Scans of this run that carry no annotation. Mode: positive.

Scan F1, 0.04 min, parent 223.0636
Ion m/z	Height
82.036	20
85.889	21
90.953	20
91.058	24
109.958	21
137.878	24
162.037	24
209.013	100

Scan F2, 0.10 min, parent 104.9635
Ion m/z	Height
64.048	5
86.993	33
90.948	6
91.058	100
95.050	30

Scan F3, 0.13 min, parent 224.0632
Ion m/z	Height
50.989	55
89.022	56
96.054	48
192.949	56
209.013	100
215.009	51
218.081	55

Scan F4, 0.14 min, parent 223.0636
Ion m/z	Height
52.248	18
57.505	20
70.203	19
70.595	18
70.669	20
71.403	20
96.452	24
125.520	22
173.517	26
173.525	100
180.729	25
209.013	81

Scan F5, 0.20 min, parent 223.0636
Ion m/z	Height
57.936	21
63.914	21
72.079	24
73.913	25
73.961	21
80.076	24
204.981	20
209.013	100
211.236	21

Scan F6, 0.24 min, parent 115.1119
Ion m/z	Height
50.035	5
81.001	10
90.948	11
91.058	100
95.017	19
96.996	7
112.928	5

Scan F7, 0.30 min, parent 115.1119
Ion m/z	Height
81.001	9
90.948	6
91.058	100
92.058	7
93.037	6
95.017	16
96.996	12
99.913	4
106.978	4
108.959	5

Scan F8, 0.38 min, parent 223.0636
Ion m/z	Height
57.145	16
67.563	17
70.529	17
88.715	17
100.176	17
115.387	16
123.419	17
126.622	15
169.935	20
173.521	100
173.529	17
180.735	17
191.005	17
211.979	19

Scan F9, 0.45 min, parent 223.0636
Ion m/z	Height
55.962	78
84.945	76
91.058	100
94.876	78
107.129	83
121.922	98

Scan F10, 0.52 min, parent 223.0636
Ion m/z	Height
56.015	12
72.020	13
76.029	15
84.960	100
148.900	16
209.013	67

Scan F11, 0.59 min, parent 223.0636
Ion m/z	Height
51.960	19
91.058	21
104.983	19
105.134	22
128.964	31
143.912	23
209.013	100

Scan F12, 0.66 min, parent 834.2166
Ion m/z	Height
57.011	8
64.969	9
100.960	8
173.965	8
174.066	9
256.031	10
306.016	21
324.025	100
514.100	10

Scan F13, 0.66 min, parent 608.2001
Ion m/z	Height
65.036	23
158.031	93
191.052	36
203.164	31
218.052	100
278.075	29
291.204	24
333.164	30
359.672	34
387.064	30
466.196	30
525.738	27

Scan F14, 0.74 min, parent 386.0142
Ion m/z	Height
132.960	7
144.960	7
145.967	8
157.966	15
163.978	10
177.994	7
186.970	9
194.995	100
196.004	8
237.008	10
249.006	16
251.993	33
277.003	7
351.005	8

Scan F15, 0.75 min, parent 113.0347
Ion m/z	Height
57.321	1
57.393	1
73.768	1
90.485	1
95.025	41
101.712	1
103.533	1
111.015	1
113.036	100

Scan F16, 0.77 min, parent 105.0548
Ion m/z	Height
54.954	4
69.013	4
79.055	5
81.001	22
90.948	8
91.058	100
93.037	8
95.017	22
95.050	27
96.996	25
103.055	6

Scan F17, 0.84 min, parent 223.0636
Ion m/z	Height
66.933	24
80.884	29
80.917	28
86.041	29
206.833	30
209.013	100

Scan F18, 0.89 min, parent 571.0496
Ion m/z	Height
97.029	4
112.051	28
223.005	2
224.983	36
237.993	4
251.001	11
261.954	3
263.947	100
278.994	14
281.959	3
327.017	3
377.979	21
456.014	2
515.389	2

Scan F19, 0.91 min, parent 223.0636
Ion m/z	Height
53.986	6
61.934	6
68.821	5
71.393	5
74.821	5
93.505	5
114.827	5
173.516	24
173.526	100
179.621	6
209.013	12

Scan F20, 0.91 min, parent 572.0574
Ion m/z	Height
97.029	4
112.051	16
224.983	8
263.947	100
264.951	2
278.995	2
281.959	5
377.979	15
415.846	2

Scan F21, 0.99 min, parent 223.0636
Ion m/z	Height
51.018	23
57.021	20
67.064	19
91.058	32
130.990	22
138.939	23
140.072	26
150.930	20
209.013	100

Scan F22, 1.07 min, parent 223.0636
Ion m/z	Height
77.039	92
91.058	100
96.899	77
114.903	91
154.181	90
160.149	89

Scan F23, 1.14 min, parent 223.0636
Ion m/z	Height
50.947	35
98.978	29
103.009	27
202.861	28
209.013	100

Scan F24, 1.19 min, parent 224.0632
Ion m/z	Height
51.410	3
52.832	4
65.414	4
70.175	3
70.483	4
74.489	4
76.272	4
87.817	4
91.942	4
99.194	4
130.812	3
147.706	4
173.524	100
209.014	5

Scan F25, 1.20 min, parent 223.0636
Ion m/z	Height
66.952	23
80.102	20
134.159	24
152.894	22
209.013	100

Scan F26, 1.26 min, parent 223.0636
Ion m/z	Height
106.927	29
116.848	32
132.960	37
209.013	100
219.225	34

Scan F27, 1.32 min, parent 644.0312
Ion m/z	Height
50.064	19
54.996	18
101.999	18
241.136	17
273.186	18
280.040	18
280.731	18
367.950	100
387.064	26
483.917	19

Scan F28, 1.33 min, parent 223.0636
Ion m/z	Height
80.916	28
86.052	27
93.112	27
104.048	25
118.978	26
120.049	27
205.841	28
207.034	30
209.013	100

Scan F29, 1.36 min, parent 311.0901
Ion m/z	Height
78.018	48
84.045	100
85.048	13
116.017	26
118.012	95
119.016	10
130.050	42
144.012	10
144.028	41
146.007	52
162.023	10
164.018	70
172.024	8
189.050	8

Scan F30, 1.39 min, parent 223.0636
Ion m/z	Height
91.058	28
97.032	21
209.013	100
213.762	24

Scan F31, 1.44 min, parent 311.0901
Ion m/z	Height
61.896	26
78.018	28
84.045	100
109.000	25
118.013	50
132.034	31
144.029	29
146.008	45
164.019	51
235.109	26
258.827	26
269.781	29

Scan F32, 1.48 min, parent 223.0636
Ion m/z	Height
91.058	42
95.995	34
130.844	36
209.013	100

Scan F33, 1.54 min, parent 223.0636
Ion m/z	Height
56.020	19
57.987	22
90.908	27
209.014	100

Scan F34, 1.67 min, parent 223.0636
Ion m/z	Height
57.945	48
61.989	41
83.051	47
85.933	49
145.091	48
199.954	50
209.013	100

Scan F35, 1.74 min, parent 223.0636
Ion m/z	Height
87.111	21
151.067	19
204.862	20
209.013	100

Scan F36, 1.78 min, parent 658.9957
Ion m/z	Height
118.158	6
152.058	11
187.055	7
197.031	6
303.955	23
383.920	100
386.897	7
386.926	7
458.297	6
487.353	7
563.157	9
638.612	7

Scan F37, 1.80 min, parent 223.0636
Ion m/z	Height
68.019	20
139.098	22
169.934	24
209.013	100
210.201	18

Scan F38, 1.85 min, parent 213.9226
Ion m/z	Height
50.786	4
55.308	4
56.389	4
61.390	5
65.944	5
91.962	5
97.765	4
116.724	5
169.934	17
173.520	100
173.529	19

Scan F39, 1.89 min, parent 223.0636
Ion m/z	Height
51.971	25
76.954	28
100.017	26
209.013	100

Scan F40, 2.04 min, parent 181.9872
Ion m/z	Height
63.053	29
91.956	30
110.897	30
113.964	100
146.159	26
177.172	28
178.052	27
178.127	33

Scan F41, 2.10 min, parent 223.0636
Ion m/z	Height
58.725	16
59.692	19
62.484	15
65.011	18
66.504	25
140.489	20
165.096	20
169.036	19
173.519	100

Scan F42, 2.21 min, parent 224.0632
Ion m/z	Height
76.919	53
91.058	65
106.852	56
120.062	51
123.917	60
173.948	54
209.013	100

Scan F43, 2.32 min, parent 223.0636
Ion m/z	Height
60.916	18
119.057	22
131.001	20
150.041	18
209.013	100

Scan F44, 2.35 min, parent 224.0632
Ion m/z	Height
123.153	28
155.976	32
173.919	27
195.765	28
209.013	100

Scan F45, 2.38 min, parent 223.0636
Ion m/z	Height
91.058	20
93.904	17
147.868	17
151.991	21
163.031	18
170.013	17
209.013	100

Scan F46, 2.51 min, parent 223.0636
Ion m/z	Height
67.970	56
91.058	79
138.954	56
172.224	51
209.013	100

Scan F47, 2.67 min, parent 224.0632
Ion m/z	Height
98.052	23
149.025	19
149.955	23
166.861	22
209.014	100

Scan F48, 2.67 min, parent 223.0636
Ion m/z	Height
52.459	17
52.745	23
57.655	17
67.171	17
68.608	18
76.288	21
78.586	24
81.428	24
104.637	17
113.963	18
118.112	21
118.432	20
173.521	100
195.712	22

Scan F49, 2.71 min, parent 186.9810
Ion m/z	Height
50.068	6
52.465	6
55.367	7
56.528	7
69.165	6
84.946	6
85.740	6
107.279	6
108.831	6
117.498	6
118.968	10
140.491	6
168.568	6
173.525	100

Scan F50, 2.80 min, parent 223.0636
Ion m/z	Height
67.965	77
96.087	90
149.024	100
166.065	84
195.018	85

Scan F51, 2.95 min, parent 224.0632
Ion m/z	Height
85.871	23
107.087	21
107.938	25
209.013	100

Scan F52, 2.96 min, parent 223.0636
Ion m/z	Height
88.018	24
168.094	24
209.013	100

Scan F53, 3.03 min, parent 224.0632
Ion m/z	Height
89.985	55
105.015	51
123.858	55
136.901	54
141.988	54
209.013	100
219.032	57

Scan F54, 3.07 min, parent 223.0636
Ion m/z	Height
51.146	13
60.297	13
64.229	15
84.034	14
92.527	13
104.196	14
140.438	13
170.869	15
173.522	100
175.577	14
209.014	60

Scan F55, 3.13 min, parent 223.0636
Ion m/z	Height
61.941	22
77.982	22
134.137	24
166.055	25
175.944	24
175.955	21
209.013	100

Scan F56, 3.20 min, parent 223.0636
Ion m/z	Height
57.239	19
96.924	17
111.933	18
139.668	20
173.526	100
209.013	83

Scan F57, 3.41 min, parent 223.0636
Ion m/z	Height
62.069	18
87.074	17
133.024	18
169.934	21
209.013	100

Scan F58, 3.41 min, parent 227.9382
Ion m/z	Height
54.030	13
72.016	11
95.086	12
124.998	10
134.951	10
135.836	10
169.934	100
178.124	10
194.191	10

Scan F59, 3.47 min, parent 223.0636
Ion m/z	Height
82.011	23
87.881	20
95.957	21
124.965	23
138.909	23
167.861	21
209.014	100

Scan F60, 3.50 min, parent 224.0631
Ion m/z	Height
50.050	79
51.016	86
98.043	91
148.154	93
157.882	86
200.116	89
209.013	100

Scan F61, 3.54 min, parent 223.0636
Ion m/z	Height
51.339	23
52.301	21
56.692	18
68.626	18
69.374	19
70.433	20
73.935	19
78.436	23
167.214	21
173.518	100
173.528	51
209.012	39
214.397	20

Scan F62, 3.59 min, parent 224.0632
Ion m/z	Height
55.917	70
151.110	71
162.177	73
209.013	100

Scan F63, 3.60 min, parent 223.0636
Ion m/z	Height
76.992	21
94.009	26
154.117	23
183.123	23
209.013	100

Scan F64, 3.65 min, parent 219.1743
Ion m/z	Height
53.946	57
130.980	100
153.846	61
203.145	75
219.176	75

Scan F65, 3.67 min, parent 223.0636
Ion m/z	Height
65.023	54
73.073	55
196.844	69
209.013	100

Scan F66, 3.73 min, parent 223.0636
Ion m/z	Height
83.974	47
89.866	44
95.090	47
125.902	48
142.998	44
209.013	100

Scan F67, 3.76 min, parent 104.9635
Ion m/z	Height
53.082	4
81.069	4
86.993	7
91.058	100
93.038	4
95.050	21
103.055	5

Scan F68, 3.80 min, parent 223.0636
Ion m/z	Height
51.047	29
56.930	25
133.857	26
209.013	100

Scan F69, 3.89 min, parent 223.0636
Ion m/z	Height
65.722	12
67.736	13
85.614	11
89.803	13
91.036	11
99.793	13
105.624	12
106.250	11
116.605	11
157.481	11
162.592	11
173.516	26
173.526	100
209.013	18

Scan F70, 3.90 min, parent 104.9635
Ion m/z	Height
50.935	2
60.964	2
79.021	3
81.001	14
90.948	13
91.058	100
93.034	2
93.037	9
95.016	20
95.050	9
96.996	20
103.055	2

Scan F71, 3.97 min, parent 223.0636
Ion m/z	Height
78.071	45
79.875	56
94.055	44
119.112	51
134.977	40
185.109	41
209.013	100

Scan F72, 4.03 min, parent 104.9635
Ion m/z	Height
63.899	2
79.022	8
81.001	17
90.949	12
91.058	100
93.037	5
95.017	25
95.050	5
96.995	20

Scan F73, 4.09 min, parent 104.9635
Ion m/z	Height
79.022	3
81.001	17
90.949	10
91.058	100
93.037	5
95.016	22
95.050	5
96.996	19

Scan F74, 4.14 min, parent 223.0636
Ion m/z	Height
62.343	18
64.877	17
66.582	17
82.684	22
99.485	22
170.837	15
173.517	29
173.526	100
179.608	19
195.721	18
209.013	37
217.865	19

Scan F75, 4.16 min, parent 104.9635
Ion m/z	Height
81.001	17
90.948	4
91.058	100
93.037	10
94.865	2
95.016	18
95.050	5
96.996	19
103.055	3

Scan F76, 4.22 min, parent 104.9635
Ion m/z	Height
73.034	3
77.055	2
79.021	2
81.001	18
83.081	2
84.881	2
90.948	4
91.058	100
93.037	6
95.017	17
95.050	5
96.996	20

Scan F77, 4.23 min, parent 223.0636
Ion m/z	Height
57.896	61
63.021	58
85.947	58
122.050	65
139.857	72
209.013	100
217.762	61

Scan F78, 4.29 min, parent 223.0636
Ion m/z	Height
94.907	54
167.794	45
185.773	43
199.831	53
200.949	45
209.013	100

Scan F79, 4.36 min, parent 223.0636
Ion m/z	Height
51.017	15
53.341	11
54.181	11
54.827	11
60.519	12
65.554	12
67.402	11
67.705	12
137.427	13
173.517	67
173.527	100
209.013	14

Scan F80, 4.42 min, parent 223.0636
Ion m/z	Height
52.680	14
53.717	13
64.679	15
68.304	14
75.724	14
79.799	12
85.500	14
86.385	13
103.682	14
107.666	14
111.172	13
173.523	100
176.630	14
209.013	14

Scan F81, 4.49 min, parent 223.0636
Ion m/z	Height
74.100	65
105.074	73
119.105	74
170.856	72
209.012	100

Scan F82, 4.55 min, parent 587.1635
Ion m/z	Height
84.960	9
136.063	12
192.020	18
201.008	4
210.032	8
219.019	11
220.014	100
238.025	31
260.048	4
290.059	10
308.069	10
309.063	14
336.064	4
354.073	3

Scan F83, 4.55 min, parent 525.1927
Ion m/z	Height
75.925	11
78.015	12
78.961	13
84.972	13
133.026	11
137.095	13
168.202	12
232.848	13
239.186	12
263.192	13
274.092	100
322.754	13
479.398	13

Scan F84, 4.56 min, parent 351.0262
Ion m/z	Height
53.050	26
60.021	29
85.084	27
136.063	42
156.018	22
207.993	36
209.001	42
209.914	30
250.004	100
341.978	26

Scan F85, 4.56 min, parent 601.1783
Ion m/z	Height
51.016	2
59.962	2
136.062	100
161.031	2
175.040	2
197.221	2
252.109	28
272.255	2
306.350	2
386.680	3
405.220	2
431.487	2
442.213	2
496.501	2

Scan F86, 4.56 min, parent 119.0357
Ion m/z	Height
65.024	5
86.993	9
87.045	7
90.948	49
92.025	13
104.964	8
105.004	100
108.959	13
119.036	28

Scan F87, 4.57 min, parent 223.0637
Ion m/z	Height
51.237	38
55.444	40
60.908	38
80.781	47
103.710	44
118.387	46
138.223	44
173.520	100
205.643	41

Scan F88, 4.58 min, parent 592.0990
Ion m/z	Height
71.082	23
136.063	100
152.922	26
165.074	25
289.029	24
305.023	97
363.066	52
387.983	25
473.102	26
497.966	27

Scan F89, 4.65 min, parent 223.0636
Ion m/z	Height
50.294	9
68.558	9
72.345	9
72.914	9
132.340	9
145.681	11
154.673	8
173.525	100
195.056	10
211.546	9

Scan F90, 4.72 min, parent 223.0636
Ion m/z	Height
89.682	12
90.505	11
97.381	11
104.674	13
138.561	12
149.323	14
173.519	100
173.528	52
209.014	21

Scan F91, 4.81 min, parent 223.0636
Ion m/z	Height
55.917	46
125.055	48
205.037	100
209.013	63

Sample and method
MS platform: Thermo Fusion
This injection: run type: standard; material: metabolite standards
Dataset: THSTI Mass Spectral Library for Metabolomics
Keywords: metabolomics, standards
